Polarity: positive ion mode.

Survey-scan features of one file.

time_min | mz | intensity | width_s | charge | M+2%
11.79 | 1116.785 | 2.0e1 | 6 | 1 | -
11.80 | 130.971 | 2.6e1 | 6 | - | -
11.80 | 143.964 | 2.5e1 | 5 | - | -
11.80 | 1102.301 | 2.5e1 | 7 | - | -
11.80 | 1103.800 | 6.3e1 | 7 | 1 | -
11.80 | 1102.552 | 5.4e1 | 7 | 2 | -
11.80 | 182.979 | 2.2e1 | 6 | - | -
11.80 | 478.297 | 2.1e1 | 7 | - | -
11.80 | 1470.754 | 1.9e1 | 6 | - | -
11.81 | 1102.804 | 7.5e1 | 6 | 1 | -
11.81 | 1104.313 | 3.9e1 | 7 | - | -
11.81 | 1114.792 | 3.8e1 | 4 | - | -
11.81 | 1117.542 | 1.9e1 | 5 | - | -
11.82 | 1115.064 | 3.2e1 | 4 | - | -
11.84 | 128.953 | 2.3e1 | 6 | - | -
11.85 | 261.224 | 2.9e1 | 3 | - | -
11.85 | 113.014 | 1.9e1 | 4 | - | -
11.87 | 112.518 | 2.1e1 | 20 | - | -
11.89 | 497.336 | 6.1e1 | 8 | - | -
11.90 | 113.965 | 4.6e1 | 46 | - | -
11.91 | 545.391 | 2.8e1 | 5 | - | -
11.94 | 507.270 | 4.1e1 | 6 | - | -
11.94 | 529.250 | 3.7e1 | 8 | - | -
11.95 | 490.266 | 2.7e1 | 6 | - | -
11.96 | 455.215 | 7.4e1 | 10 | 1 | -
11.97 | 489.261 | 8.1e1 | 5 | - | -
11.97 | 261.221 | 5.4e1 | 3 | - | -
11.98 | 415.225 | 5.4e1 | 4 | - | -
11.98 | 154.996 | 1.9e1 | 5 | - | -
12.00 | 158.965 | 3.3e1 | 3 | - | -
12.01 | 261.224 | 4.4e1 | 8 | - | -
12.01 | 489.151 | 3.0e1 | 7 | - | -
12.02 | 128.953 | 2.5e1 | 12 | - | -
12.02 | 545.381 | 3.7e1 | 5 | - | -
12.02 | 143.961 | 2.9e1 | 36 | - | -
12.03 | 184.986 | 3.2e1 | 16 | - | -
12.03 | 141.000 | 1.9e1 | 5 | - | -
12.04 | 277.217 | 2.0e1 | 8 | 1 | -
12.06 | 158.963 | 5.3e1 | 44 | - | -
12.06 | 677.377 | 3.5e1 | 7 | 1 | -
12.07 | 445.318 | 4.9e1 | 7 | - | -
12.07 | 410.348 | 2.1e1 | 5 | - | -
12.08 | 396.331 | 2.8e1 | 3 | - | -
12.08 | 298.347 | 2.8e1 | 3 | - | -
12.08 | 401.289 | 7.5e1 | 7 | - | -
12.08 | 186.969 | 3.6e1 | 10 | - | -
12.08 | 140.997 | 3.0e1 | 4 | - | -
12.08 | 703.391 | 2.7e1 | 4 | - | -
12.08 | 476.277 | 2.5e1 | 3 | - | -
12.09 | 357.264 | 8.2e1 | 7 | 1 | -
12.09 | 379.304 | 2.4e1 | 5 | - | -
12.09 | 182.973 | 2.1e1 | 7 | - | -
12.10 | 424.351 | 2.9e1 | 5 | - | -
12.11 | 141.962 | 4.6e1 | 4 | - | -
12.11 | 366.322 | 2.1e1 | 8 | - | -
12.14 | 476.272 | 4.4e1 | 8 | - | -
12.15 | 436.280 | 8.0e1 | 5 | - | -
12.16 | 313.271 | 2.2e1 | 3 | - | -
12.16 | 907.588 | 1.9e1 | 3 | 1 | -
12.17 | 510.205 | 2.0e1 | 3 | - | -
12.17 | 949.632 | 2.0e1 | 4 | - | -
12.18 | 298.143 | 1.9e1 | 6 | - | -
12.19 | 596.267 | 2.2e1 | 6 | - | -
12.19 | 112.519 | 2.1e1 | 12 | - | -
12.19 | 140.998 | 2.2e1 | 6 | - | -
12.20 | 337.271 | 2.5e1 | 5 | - | -
12.20 | 141.986 | 2.0e1 | 3 | - | -
12.21 | 579.291 | 7.3e1 | 6 | 1 | -
12.21 | 598.273 | 4.8e1 | 4 | - | -
12.21 | 296.139 | 2.1e1 | 4 | - | -
12.22 | 499.335 | 4.5e1 | 4 | - | -
12.22 | 314.038 | 2.3e1 | 3 | - | -
12.23 | 597.294 | 3.6e1 | 6 | - | -
12.24 | 597.305 | 3.6e1 | 6 | - | -
12.24 | 513.303 | 2.2e1 | 2 | - | -
12.24 | 355.281 | 2.2e1 | 6 | - | -
12.24 | 539.315 | 2.7e1 | 5 | - | -
12.25 | 433.231 | 3.3e1 | 2 | - | -
12.25 | 263.236 | 2.0e1 | 4 | - | -
12.26 | 141.959 | 3.6e1 | 18 | - | -
12.28 | 143.959 | 2.7e1 | 5 | - | -
12.29 | 277.218 | 5.1e1 | 5 | - | -
12.29 | 412.213 | 2.5e1 | 6 | - | -
12.29 | 261.223 | 2.1e1 | 9 | - | -
12.29 | 545.357 | 2.1e1 | 7 | - | -
12.29 | 295.226 | 2.0e1 | 4 | - | -
12.31 | 335.256 | 6.3e1 | 10 | - | -
12.32 | 140.998 | 2.5e1 | 8 | - | -
12.33 | 158.965 | 4.2e1 | 6 | - | -
12.35 | 433.234 | 4.2e1 | 4 | - | -
12.35 | 110.018 | 3.1e1 | 80 | - | -
12.36 | 112.516 | 2.0e1 | 7 | - | -
12.41 | 139.988 | 5.4e1 | 4 | - | -
12.41 | 128.950 | 2.3e1 | 5 | - | -
12.42 | 703.400 | 2.2e1 | 9 | - | -
12.44 | 158.964 | 3.9e1 | 19 | - | -
12.44 | 112.519 | 2.1e1 | 16 | - | -
12.46 | 139.990 | 5.6e1 | 46 | - | -
12.49 | 184.987 | 3.9e1 | 24 | - | -
12.49 | 529.255 | 2.7e1 | 8 | - | -
12.50 | 113.014 | 2.3e1 | 4 | - | -
12.52 | 539.321 | 3.5e1 | 5 | - | -
12.54 | 143.961 | 3.7e1 | 3 | - | -
12.54 | 544.344 | 2.8e1 | 5 | - | -
12.60 | 141.987 | 2.5e1 | 4 | - | -
12.61 | 141.960 | 3.6e1 | 12 | - | -
12.62 | 143.960 | 3.0e1 | 8 | - | -
12.63 | 149.024 | 4.3e1 | 7 | - | -
12.63 | 301.147 | 3.2e1 | 4 | - | -
12.65 | 182.967 | 2.9e1 | 12 | - | -
12.69 | 141.986 | 3.0e1 | 3 | - | -
12.70 | 580.330 | 3.7e1 | 6 | - | -
12.72 | 113.965 | 3.1e1 | 26 | - | -
12.72 | 112.520 | 2.6e1 | 3 | - | -
12.74 | 184.987 | 4.4e1 | 19 | - | -
12.74 | 545.395 | 2.3e1 | 2 | - | -
12.75 | 622.377 | 4.9e1 | 5 | - | -
12.77 | 622.369 | 5.1e1 | 7 | - | -
12.77 | 143.963 | 3.9e1 | 16 | - | -
12.79 | 423.311 | 2.3e1 | 4 | - | -
12.79 | 112.516 | 2.2e1 | 6 | - | -
12.79 | 588.362 | 7.2e1 | 8 | 1 | -
12.80 | 115.969 | 3.3e1 | 5 | - | -
12.80 | 335.255 | 2.7e1 | 5 | - | -
12.81 | 812.456 | 2.3e1 | 6 | - | -
12.82 | 243.887 | 2.6e1 | 12 | - | -
12.83 | 509.286 | 3.9e1 | 3 | - | -
12.83 | 113.015 | 2.6e1 | 10 | - | -
12.84 | 335.262 | 3.3e1 | 5 | - | -
12.88 | 489.257 | 1.9e1 | 7 | - | -
12.92 | 140.996 | 2.8e1 | 29 | - | -
12.94 | 115.965 | 3.2e1 | 107 | - | -
12.94 | 101.071 | 2.0e1 | 16 | - | -
12.95 | 184.989 | 4.1e1 | 3 | - | -
12.95 | 565.205 | 3.3e1 | 7 | - | -
12.95 | 165.989 | 2.1e1 | 5 | - | -
12.96 | 812.463 | 3.1e1 | 7 | - | -
12.97 | 580.327 | 2.5e1 | 3 | - | -
12.98 | 143.961 | 3.8e1 | 16 | - | -
12.98 | 742.469 | 3.0e1 | 5 | - | -
12.98 | 503.272 | 2.2e1 | 4 | - | -
12.99 | 813.469 | 2.9e1 | 10 | - | -
13.00 | 546.316 | 5.9e1 | 5 | - | -
13.00 | 812.454 | 4.2e1 | 12 | - | -
13.00 | 902.969 | 2.3e1 | 2 | - | -
13.01 | 660.371 | 5.5e1 | 3 | - | -
13.01 | 927.429 | 3.3e1 | 5 | - | -
13.01 | 551.422 | 3.1e1 | 4 | - | -
13.01 | 622.376 | 2.6e1 | 4 | - | -
13.01 | 339.278 | 2.3e1 | 6 | - | -
13.01 | 464.214 | 4.3e1 | 9 | - | -
13.01 | 719.361 | 4.1e1 | 7 | 2 | -
13.01 | 855.503 | 3.5e1 | 3 | - | -
13.01 | 269.086 | 1.9e1 | 7 | - | -
13.02 | 491.278 | 5.5e1 | 7 | - | -
13.02 | 898.489 | 4.1e1 | 3 | - | -
13.02 | 975.430 | 3.5e1 | 8 | - | -
13.02 | 511.357 | 2.2e1 | 3 | - | -
13.03 | 473.268 | 4.1e1 | 3 | - | -
13.03 | 900.481 | 2.7e1 | 5 | - | -
13.04 | 271.084 | 6.7e1 | 9 | - | -
13.04 | 497.309 | 3.4e1 | 3 | - | -
13.04 | 720.366 | 2.2e1 | 5 | - | -
13.04 | 141.987 | 2.2e1 | 4 | - | -
13.04 | 689.438 | 2.0e1 | 6 | - | -
13.04 | 661.365 | 2.0e1 | 8 | - | -
13.05 | 901.476 | 6.8e1 | 11 | - | -
13.05 | 588.369 | 5.0e1 | 5 | 1 | -
13.06 | 926.439 | 5.0e1 | 3 | 1 | 35
13.06 | 588.359 | 3.8e1 | 4 | - | -
13.06 | 336.261 | 2.9e1 | 13 | - | -
13.06 | 533.414 | 4.1e1 | 10 | - | -
13.07 | 1029.371 | 2.2e1 | 6 | - | -
13.07 | 667.401 | 2.1e1 | 5 | 1 | -
13.09 | 898.501 | 3.9e1 | 3 | - | -
13.10 | 901.982 | 5.6e1 | 7 | 1 | -
13.11 | 748.429 | 5.3e1 | 7 | - | -
13.11 | 186.987 | 2.1e1 | 6 | - | -
13.12 | 271.193 | 5.0e1 | 11 | - | -
13.12 | 926.426 | 4.3e1 | 5 | - | -
13.12 | 596.307 | 3.4e1 | 4 | - | -
13.12 | 667.410 | 2.3e1 | 7 | - | -
13.12 | 694.466 | 4.2e1 | 6 | - | -
13.12 | 634.434 | 2.1e1 | 4 | - | -
13.12 | 333.147 | 2.0e1 | 4 | - | -
13.13 | 875.526 | 4.1e1 | 4 | - | -
13.14 | 595.299 | 8.7e1 | 7 | - | -
13.14 | 366.374 | 6.8e1 | 16 | - | -
13.14 | 547.394 | 2.4e1 | 4 | - | -
13.15 | 464.220 | 3.7e1 | 4 | 2 | -
13.15 | 929.437 | 3.0e1 | 11 | 1 | -
13.16 | 892.540 | 3.5e1 | 4 | - | -
13.16 | 261.225 | 3.4e1 | 4 | - | -
13.16 | 354.274 | 2.9e1 | 7 | - | -
13.16 | 269.178 | 2.2e1 | 5 | - | -
13.17 | 158.963 | 2.4e1 | 6 | - | -
13.18 | 145.956 | 2.0e1 | 5 | - | -
13.22 | 366.374 | 6.5e1 | 10 | - | -
13.22 | 492.182 | 2.7e1 | 4 | - | -
13.23 | 243.888 | 2.8e1 | 15 | - | -
